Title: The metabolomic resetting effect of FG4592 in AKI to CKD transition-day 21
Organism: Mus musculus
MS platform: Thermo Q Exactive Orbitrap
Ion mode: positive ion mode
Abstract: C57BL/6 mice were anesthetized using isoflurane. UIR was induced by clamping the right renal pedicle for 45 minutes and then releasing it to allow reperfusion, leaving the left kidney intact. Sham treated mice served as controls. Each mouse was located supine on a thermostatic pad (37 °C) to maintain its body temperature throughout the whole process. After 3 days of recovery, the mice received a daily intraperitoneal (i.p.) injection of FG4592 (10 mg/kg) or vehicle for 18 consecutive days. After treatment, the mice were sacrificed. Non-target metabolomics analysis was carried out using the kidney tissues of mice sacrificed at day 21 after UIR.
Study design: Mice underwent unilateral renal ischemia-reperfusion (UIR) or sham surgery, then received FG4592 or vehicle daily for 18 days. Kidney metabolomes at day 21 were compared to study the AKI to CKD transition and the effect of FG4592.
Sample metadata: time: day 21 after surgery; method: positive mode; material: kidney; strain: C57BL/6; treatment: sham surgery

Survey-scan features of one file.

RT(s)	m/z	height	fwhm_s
597	200.0	1.1e6	10
597	123.1	1.0e6	9
597	127.0	9.4e5	16
597	194.1	8.4e5	9
597	157.0	5.4e5	41
597	156.1	4.3e5	20
598	306.3	3.5e6	6
598	132.1	3.0e6	12
598	171.1	2.3e6	11
598	137.0	2.2e6	27
598	129.1	8.2e5	9
598	107.1	4.8e5	18
598	154.0	2.6e5	196
600	151.1	4.5e5	6
600	138.1	3.6e5	9
600	152.1	2.6e5	26
601	136.1	1.1e6	13
601	128.1	9.4e5	15
601	128.1	3.9e5	6
603	112.0	6.3e5	8
603	141.1	3.4e5	9
603	168.1	2.0e5	26
603	133.1	2.0e5	15
603	197.1	1.8e5	18
604	331.2	8.3e5	6
604	122.1	1.9e5	12
606	205.1	2.4e6	8
606	136.1	9.4e5	8
606	100.1	2.9e5	41
606	149.1	2.4e5	41
606	214.2	1.9e5	12
607	300.3	2.0e6	12
607	101.1	1.9e6	45
607	113.0	1.4e6	36
607	200.0	1.1e6	12
607	300.8	8.5e5	12
607	200.5	8.0e5	11
607	244.2	5.3e5	8
607	107.1	5.1e5	15
607	89.5	3.7e5	121
607	200.9	3.5e5	12
607	599.5	3.5e5	12
607	198.1	3.2e5	6
607	99.1	2.2e5	71
607	188.1	2.1e5	8
607	181.0	1.9e5	57
609	171.1	2.3e6	17
609	166.1	1.1e6	33
609	111.1	1.0e6	18
610	205.1	2.2e6	8
610	158.1	4.6e5	21
610	132.1	4.2e5	17
610	128.1	3.4e5	9
610	182.1	2.5e5	11
610	221.1	2.0e5	14
612	200.0	1.1e6	5
612	123.1	1.0e6	8
612	112.0	5.0e5	9
612	141.1	3.4e5	9
612	206.1	2.9e5	6
612	139.1	2.7e5	32
612	169.1	2.6e5	12
612	163.0	1.8e5	12
614	162.1	2.4e5	8
614	221.2	2.0e5	21
614	100.1	1.8e5	21
615	132.1	3.0e6	12
615	194.1	8.0e5	21
615	151.1	4.5e5	17
615	94.0	4.3e5	163
615	187.1	4.0e5	27
615	130.5	3.4e5	6
617	205.1	2.3e6	10
617	114.1	1.8e6	32
617	111.1	1.2e6	9
617	166.1	1.1e6	7
617	199.2	1.1e6	26
617	123.1	9.8e5	7
617	144.1	6.8e5	133
617	171.1	6.7e5	54
617	183.1	4.9e5	4
617	193.1	4.5e5	6
617	89.5	4.3e5	14
617	152.1	2.5e5	29
617	302.3	2.2e5	18
617	211.1	2.0e5	12
618	112.0	5.6e5	9
618	237.2	2.4e5	9
620	183.0	1.2e6	7
621	144.1	1.2e6	6
621	194.1	7.7e5	12
621	107.1	5.0e5	9
621	504.3	4.8e5	6
621	144.1	4.6e5	10
621	256.3	2.3e5	45
623	300.1	3.3e6	6
623	171.1	2.4e6	6
623	137.0	2.3e6	116
623	127.0	9.4e5	86
623	132.1	4.8e5	29
